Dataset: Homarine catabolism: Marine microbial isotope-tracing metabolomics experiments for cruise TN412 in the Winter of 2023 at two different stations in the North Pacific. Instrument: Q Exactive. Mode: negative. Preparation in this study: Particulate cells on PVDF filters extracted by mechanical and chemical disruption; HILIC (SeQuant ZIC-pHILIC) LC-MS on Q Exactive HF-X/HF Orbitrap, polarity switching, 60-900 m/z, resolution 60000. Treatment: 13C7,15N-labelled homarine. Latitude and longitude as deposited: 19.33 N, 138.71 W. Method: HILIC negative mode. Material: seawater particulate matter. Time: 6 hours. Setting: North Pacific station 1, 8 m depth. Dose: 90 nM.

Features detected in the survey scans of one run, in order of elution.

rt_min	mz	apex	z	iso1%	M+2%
22.09	115.003	2.2e4	-	-	-
22.13	163.062	8.5e4	-	-	-
22.13	107.024	7.6e4	-	-	-
22.13	131.035	6.9e4	-	-	-
22.13	61.009	4.5e4	-	-	-
22.13	96.008	4.5e4	-	-	-
22.14	93.018	3.0e4	-	-	-
22.16	61.027	5.6e4	-	-	-
22.16	98.966	4.7e4	-	-	-
22.16	226.918	3.2e4	-	-	-
22.17	211.279	3.6e4	-	-	-
22.17	87.019	3.1e4	-	-	-
22.19	61.027	6.9e4	-	-	-
22.19	180.958	3.3e4	-	-	-
22.19	256.236	3.3e4	-	-	-
22.20	220.936	3.2e4	-	-	-
22.20	234.945	3.2e4	-	-	-
22.20	119.024	3.0e4	-	-	-
22.20	118.926	3.0e4	-	-	-
22.22	140.965	4.1e4	-	-	-
22.22	237.124	3.5e4	-	-	-
22.22	164.983	3.2e4	-	-	-
22.22	228.070	3.1e4	-	-	-
22.22	124.021	2.6e4	-	-	-
22.24	71.013	4.4e4	-	-	-
22.25	61.001	2.4e5	-	-	-
22.25	198.966	3.3e4	-	-	-
22.25	80.011	2.9e4	-	-	-
22.27	74.993	8.8e4	-	-	-
22.27	158.126	2.6e4	-	-	-
22.28	204.913	3.2e4	-	-	-
22.30	61.036	6.2e4	-	-	-
22.30	157.011	4.2e4	-	-	-
22.35	108.019	4.5e4	-	-	-
22.35	114.019	3.0e4	-	-	-
22.36	68.013	2.0e5	-	-	-
22.36	98.966	3.7e4	-	-	-
22.36	119.024	2.8e4	-	-	-
22.36	238.891	2.5e4	-	-	-
22.39	144.975	3.2e4	-	-	-
22.42	61.003	1.0e5	-	-	-
22.42	139.937	4.6e4	-	-	-
22.42	180.958	3.4e4	-	-	-
22.42	124.022	3.0e4	-	-	-
22.42	96.976	2.4e4	-	-	-
22.44	328.925	3.5e4	-	-	-
22.46	143.070	3.4e4	-	-	-
22.46	95.979	3.2e4	-	-	-
22.46	88.987	2.3e4	-	-	-
22.47	61.017	9.6e4	-	-	-
22.49	107.024	7.2e4	-	-	-
22.49	124.051	5.7e4	-	-	-
22.49	175.062	5.1e4	-	-	-
22.49	256.891	4.4e4	-	-	-
22.49	90.009	4.2e4	-	-	-
22.49	171.067	3.8e4	-	-	-
22.49	111.019	3.6e4	-	-	-
22.49	116.079	3.0e4	-	-	-
22.49	119.024	2.9e4	-	-	-
22.49	226.917	2.4e4	-	-	-
22.52	145.051	1.1e5	-	-	-
22.52	136.051	9.4e4	-	-	-
22.52	61.027	6.3e4	-	-	-
22.52	111.055	4.2e4	-	-	-
22.52	133.051	3.9e4	-	-	-
22.52	78.918	2.2e4	-	-	-
22.55	194.906	2.8e4	-	-	-
22.58	215.010	2.6e4	-	-	-
22.58	228.070	2.6e4	-	-	-
22.60	61.002	1.3e5	-	-	-
22.61	82.029	9.3e4	-	-	-
22.63	61.005	4.3e4	-	-	-
22.63	228.940	2.5e4	-	-	-
22.65	98.966	2.9e4	-	-	-
22.65	111.936	2.6e4	-	-	-
22.66	80.916	8.5e4	-	-	-
22.66	136.948	4.1e4	-	-	-
22.66	138.940	4.0e4	-	-	-
22.66	151.039	3.4e4	-	-	-
22.68	118.941	8.3e4	-	-	-
22.68	228.932	6.2e4	-	-	-
22.68	238.891	3.1e4	-	-	-
22.69	116.958	4.6e4	-	-	-
22.69	114.019	3.2e4	-	-	-
22.71	138.066	2.5e4	-	-	-
22.72	133.051	2.1e4	-	-	-
22.74	226.917	2.9e4	-	-	-
22.77	300.905	3.1e4	-	-	-
22.77	94.029	2.6e4	-	-	-
22.77	268.933	2.3e4	-	-	-
22.79	100.039	2.4e4	-	-	-
22.80	61.002	1.1e5	-	-	-
22.80	141.001	9.5e4	-	-	-
22.82	212.875	3.3e4	-	-	-
22.83	74.993	8.6e4	-	-	-
22.85	144.975	2.4e4	-	-	-
22.88	238.891	3.5e4	-	-	-
22.88	61.008	3.1e4	-	-	-
22.88	118.926	2.7e4	-	-	-
22.91	232.962	3.4e4	-	-	-
22.91	260.936	2.6e4	-	-	-
22.93	90.009	3.2e4	-	-	-
22.94	71.013	3.7e4	-	-	-
22.94	138.940	2.7e4	-	-	-
22.96	192.976	2.9e4	-	-	-
22.98	156.908	1.1e5	-	-	-
22.98	158.908	4.1e4	-	-	-
22.98	157.909	3.5e4	-	-	-
22.99	212.875	3.2e4	-	-	-
22.99	138.066	2.7e4	-	-	-
23.01	212.131	3.7e4	-	-	-
23.01	157.011	3.6e4	-	-	-
23.02	115.920	2.7e4	-	-	-
23.06	204.913	2.9e4	-	-	-
23.06	124.027	2.3e4	-	-	-
23.09	84.019	4.2e4	-	-	-
23.09	260.937	3.1e4	-	-	-
23.09	167.057	2.5e4	-	-	-
23.10	172.970	1.8e5	-	-	-
23.10	234.957	3.8e4	-	-	-
23.10	110.043	2.9e4	-	-	-
23.12	199.170	4.3e4	-	-	-
23.12	160.909	4.1e4	-	-	-
23.12	98.035	3.8e4	-	-	-
23.13	122.035	2.0e5	-	-	-
23.13	123.982	2.8e4	-	-	-
23.13	191.057	2.5e4	-	-	-
23.15	168.960	2.0e5	-	-	-
23.15	154.959	1.4e5	-	-	-
23.15	194.964	9.8e4	-	-	-
23.15	61.027	7.3e4	-	-	-
23.15	256.891	5.5e4	-	-	-
23.15	237.124	4.4e4	-	-	-
23.15	234.933	3.6e4	-	-	-
23.17	154.971	2.3e5	-	-	-
23.17	211.280	2.8e4	-	-	-
23.18	61.005	3.8e4	-	-	-
23.18	96.056	3.8e4	-	-	-
23.21	108.019	9.2e4	-	-	-
23.21	254.944	3.4e4	-	-	-
23.23	190.918	4.0e4	-	-	-
23.24	61.027	7.2e4	-	-	-
23.24	98.966	3.5e4	-	-	-
23.26	95.024	1.4e5	-	-	-
23.26	232.962	3.1e4	-	-	-
23.28	96.959	2.1e5	-	-	-
23.28	107.024	1.9e5	-	-	-
23.28	122.966	1.2e5	-	-	-
23.29	164.939	3.5e4	-	-	-
23.31	74.993	1.3e5	-	-	-
23.31	208.953	4.7e4	-	-	-
23.32	91.039	2.8e4	-	-	-
23.34	85.040	5.0e4	-	-	-
23.34	123.030	3.4e4	-	-	-
23.35	95.024	2.4e5	-	-	-
23.35	86.024	2.3e5	-	-	-
23.35	105.045	2.3e5	-	-	-
23.35	169.098	4.3e4	-	-	-
23.35	116.959	3.0e4	-	-	-
23.35	117.045	2.7e4	-	-	-
23.35	137.054	2.5e4	-	-	-
23.37	156.942	2.3e5	-	-	-
23.37	78.958	6.6e4	-	-	-
23.37	180.958	4.5e4	-	-	-
23.37	148.961	4.0e4	-	-	-
23.37	143.070	3.8e4	-	-	-
23.37	234.945	3.3e4	-	-	-
23.37	116.079	3.0e4	-	-	-
23.39	152.983	5.3e4	-	-	-
23.39	228.940	5.1e4	-	-	-
23.39	228.070	3.4e4	-	-	-
23.39	124.031	2.7e4	-	-	-
23.40	176.941	6.9e4	-	-	-
23.40	61.036	6.5e4	-	-	-
23.40	148.112	5.0e4	-	-	-
23.40	109.941	4.1e4	-	-	-
23.40	94.040	3.5e4	-	-	-
23.40	126.019	3.0e4	-	-	-
23.42	81.045	2.1e5	-	-	-
23.42	131.035	1.1e5	-	-	-
23.42	186.078	5.2e4	-	-	-
23.42	94.004	4.7e4	-	-	-
23.42	173.083	3.9e4	-	-	-
23.42	165.078	3.7e4	-	-	-
23.42	182.056	3.6e4	-	-	-
23.42	133.059	3.5e4	-	-	-
23.43	238.891	3.3e4	-	-	-
23.45	115.039	9.4e4	-	-	-
23.45	190.943	8.1e4	-	-	-
23.45	283.629	4.4e4	-	-	-
23.45	108.044	4.1e4	-	-	-
23.45	192.919	2.5e4	-	-	-
23.45	123.984	2.4e4	-	-	-
23.46	74.993	1.1e5	-	-	-
23.46	268.933	4.4e4	-	-	-
23.48	234.933	3.4e4	-	-	-
23.51	61.027	8.5e4	-	-	-
23.53	169.098	4.5e4	-	-	-
23.54	232.949	4.7e4	-	-	-
23.56	96.996	4.2e4	-	-	-
23.56	226.917	3.4e4	-	-	-
23.56	204.913	2.8e4	-	-	-
23.59	260.937	3.8e4	-	-	-
23.59	107.037	3.7e4	-	-	-
23.60	160.964	4.6e4	-	-	-
23.60	112.998	3.6e4	-	-	-
23.60	108.039	2.7e4	-	-	-
23.63	212.017	5.0e4	-	-	-
23.65	120.019	8.0e4	-	-	-
23.65	61.003	7.6e4	-	-	-
23.65	212.875	3.1e4	-	-	-
23.65	112.051	2.7e4	-	-	-
23.67	214.080	1.6e5	-	-	-
23.67	61.009	4.2e4	-	-	-
23.68	164.065	3.0e4	-	-	-
23.70	81.045	2.5e5	-	-	-
23.70	151.039	3.9e4	-	-	-
23.70	209.068	3.2e4	-	-	-
23.71	234.945	6.2e4	-	-	-
23.71	228.070	3.7e4	-	-	-
23.71	146.024	3.3e4	-	-	-
23.76	117.019	4.5e4	-	-	-
23.76	103.039	4.2e4	-	-	-
23.77	139.050	1.8e5	-	-	-
23.77	192.077	3.9e4	-	-	-
23.77	147.056	3.5e4	-	-	-
23.79	300.905	5.2e4	-	-	-
23.79	99.925	4.1e4	-	-	-
23.79	158.046	2.3e4	-	-	-
23.81	222.915	1.4e5	-	-	-
23.81	116.079	3.4e4	-	-	-
23.82	200.957	1.6e5	-	-	-
23.82	94.040	5.0e4	-	-	-
23.82	180.958	4.3e4	-	-	-
23.82	310.878	4.2e4	-	-	-
23.82	117.019	4.2e4	-	-	-
23.82	196.935	4.1e4	-	-	-
23.82	189.041	3.8e4	-	-	-
23.82	228.089	3.8e4	-	-	-
23.82	199.062	3.5e4	-	-	-
23.82	161.083	3.4e4	-	-	-
23.82	126.038	3.3e4	-	-	-
23.82	123.985	3.3e4	-	-	-
23.82	172.051	2.9e4	-	-	-
23.84	262.908	9.1e4	-	-	-
23.84	240.950	4.6e4	-	-	-
23.84	117.045	4.2e4	-	-	-
23.84	238.913	2.9e4	-	-	-
23.85	288.887	5.3e4	-	-	-
23.85	135.038	4.7e4	-	-	-
23.85	246.930	3.5e4	-	-	-
23.87	332.901	6.6e4	-	-	-
23.87	163.051	3.3e4	-	-	-
23.88	143.070	4.6e4	-	-	-
23.88	84.044	3.0e4	-	-	-
23.90	394.851	9.0e4	-	-	-
23.90	306.922	6.1e4	-	-	-
23.91	190.073	5.3e4	-	-	-
23.93	434.844	7.5e4	-	-	-
23.93	135.067	3.8e4	-	-	-
23.94	93.045	4.3e4	-	-	-
23.96	238.913	3.8e4	-	-	-
23.96	144.029	3.6e4	-	-	-
23.96	96.044	3.6e4	-	-	-
23.96	350.870	3.5e4	-	-	-
23.96	127.039	3.0e4	-	-	-
23.98	311.892	1.2e5	-	-	-
23.98	199.170	5.4e4	-	-	-
23.98	200.057	5.3e4	-	-	-
23.98	172.051	4.9e4	-	-	-
23.98	558.817	4.9e4	-	-	-
23.98	396.862	4.7e4	-	-	-
23.99	98.035	1.8e5	-	-	-
23.99	438.866	9.6e4	-	-	-
23.99	500.816	9.1e4	-	-	-
23.99	346.888	7.2e4	-	-	-
23.99	142.040	5.9e4	-	-	-
23.99	169.061	3.5e4	-	-	-
23.99	449.844	3.2e4	-	-	-
24.01	168.077	4.7e4	-	-	-
24.01	88.039	4.4e4	-	-	-
24.02	397.860	1.1e5	-	-	-
24.02	417.856	1.0e5	-	-	-
24.02	505.835	7.4e4	-	-	-
24.02	333.899	7.1e4	-	-	-
24.02	366.885	7.0e4	-	-	-
24.02	439.863	6.4e4	-	-	-
24.02	116.079	3.9e4	-	-	-
24.02	153.066	3.3e4	-	-	-
24.04	344.878	1.0e5	-	-	-
24.04	399.871	9.7e4	-	-	-
24.04	386.881	8.3e4	-	-	-
24.04	220.084	5.2e4	-	-	-
24.04	157.011	5.1e4	-	-	-
24.04	227.057	3.9e4	-	-	-
24.04	93.017	3.2e4	-	-	-
24.05	291.896	1.2e5	-	-	-
24.05	364.874	1.1e5	-	-	-
24.05	450.842	1.0e5	-	-	-
24.05	452.853	8.0e4	-	-	-
24.05	125.071	5.4e4	-	-	-
24.05	336.889	5.0e4	-	-	-
24.05	112.998	4.3e4	-	-	-
24.05	206.057	3.3e4	-	-	-
24.07	149.054	8.1e4	-	-	-
24.07	503.824	7.4e4	-	-	-
24.07	142.061	5.1e4	-	-	-
24.08	207.088	5.7e4	-	-	-
24.08	419.867	5.1e4	-	-	-
24.08	96.911	4.9e4	-	-	-
24.10	170.056	7.9e4	-	-	-
24.10	523.820	6.9e4	-	-	-
24.10	212.018	5.8e4	-	-	-
24.10	135.067	5.6e4	-	-	-
24.10	199.062	5.0e4	-	-	-
24.10	196.072	4.5e4	-	-	-
24.10	204.089	4.4e4	-	-	-
24.10	138.038	4.3e4	-	-	-
24.10	140.034	3.6e4	-	-	-
24.11	190.073	9.3e4	-	-	-
24.13	165.041	1.1e5	-	-	-
24.14	144.056	1.2e5	-	-	-
24.14	221.068	1.1e5	-	-	-
24.14	115.050	1.0e5	-	-	-
24.14	146.071	9.1e4	-	-	-
24.14	217.073	9.0e4	-	-	-
24.14	165.077	8.6e4	-	-	-
24.14	188.046	7.9e4	-	-	-
24.14	186.078	7.4e4	-	-	-
24.14	108.027	6.9e4	-	-	-
24.14	190.062	6.9e4	-	-	-
24.14	159.030	6.9e4	-	-	-
24.14	153.041	6.7e4	-	-	-
24.14	209.068	6.0e4	-	-	-
24.14	802.742	5.6e4	-	-	-
24.14	195.052	5.4e4	-	-	-
24.14	184.062	4.3e4	-	-	-
24.14	112.027	3.7e4	-	-	-
24.16	134.985	1.1e5	-	-	-
24.16	232.084	8.2e4	-	-	-
24.16	108.044	5.8e4	-	-	-
24.16	115.003	5.3e4	-	-	-
24.18	141.001	1.2e5	-	-	-
24.18	122.043	7.5e4	-	-	-
24.18	102.055	7.3e4	-	-	-
24.18	122.071	5.1e4	-	-	-
24.19	69.016	1.3e5	-	-	-
24.19	126.019	1.2e5	-	-	-
24.19	222.915	1.1e5	-	-	-
24.19	218.068	8.2e4	-	-	-
24.19	172.062	7.4e4	-	-	-
24.19	117.045	6.4e4	-	-	-
24.21	61.002	2.2e5	-	-	-
24.21	129.091	1.8e5	-	-	-
24.21	200.957	1.6e5	-	-	-
24.22	139.014	1.4e5	-	-	-
24.22	158.035	1.1e5	-	-	-
24.22	171.138	9.1e4	-	-	-
24.22	112.051	8.4e4	-	-	-
24.22	122.024	7.7e4	-	-	-
24.24	124.014	1.2e5	-	-	-
24.24	201.078	8.0e4	-	-	-
24.25	182.057	1.3e5	-	-	-
24.25	180.041	1.2e5	-	-	-
24.27	266.929	1.9e5	-	-	-
24.27	203.057	1.5e5	-	-	-
24.27	291.895	1.2e5	-	-	-
24.27	174.067	1.2e5	-	-	-
24.28	177.078	2.1e5	-	-	-
24.28	123.970	1.9e5	-	-	-
24.28	92.049	1.9e5	-	-	-
24.28	202.073	1.4e5	-	-	-
24.28	328.880	1.0e5	-	-	-
24.30	176.046	2.4e5	-	-	-
24.30	159.067	2.2e5	-	-	-
24.30	137.046	2.0e5	-	-	-
24.30	185.971	1.4e5	-	-	-
24.31	115.014	2.2e5	-	-	-
24.33	104.024	2.2e5	-	-	-
24.33	89.013	1.9e5	-	-	-
24.34	191.057	2.2e5	-	-	-
24.34	102.989	1.8e5	-	-	-
24.34	71.013	1.6e5	-	-	-
24.34	61.027	1.5e5	-	-	-
24.36	151.050	2.5e5	-	-	-
24.36	87.019	2.4e5	-	-	-
24.36	135.055	2.0e5	-	-	-
24.36	168.041	1.8e5	-	-	-
24.36	69.016	1.8e5	-	-	-
24.36	180.077	1.6e5	-	-	-
24.37	193.073	1.9e5	-	-	-
24.39	187.062	2.4e5	-	-	-
24.39	124.971	2.4e5	-	-	-
24.39	184.007	1.5e5	-	-	-
24.40	61.115	2.3e5	-	-	-
24.42	61.017	2.4e5	-	-	-
24.42	214.080	2.3e5	-	-	-
24.43	157.051	2.3e5	-	-	-
24.45	123.970	2.4e5	-	-	-
24.45	87.008	2.2e5	-	-	-
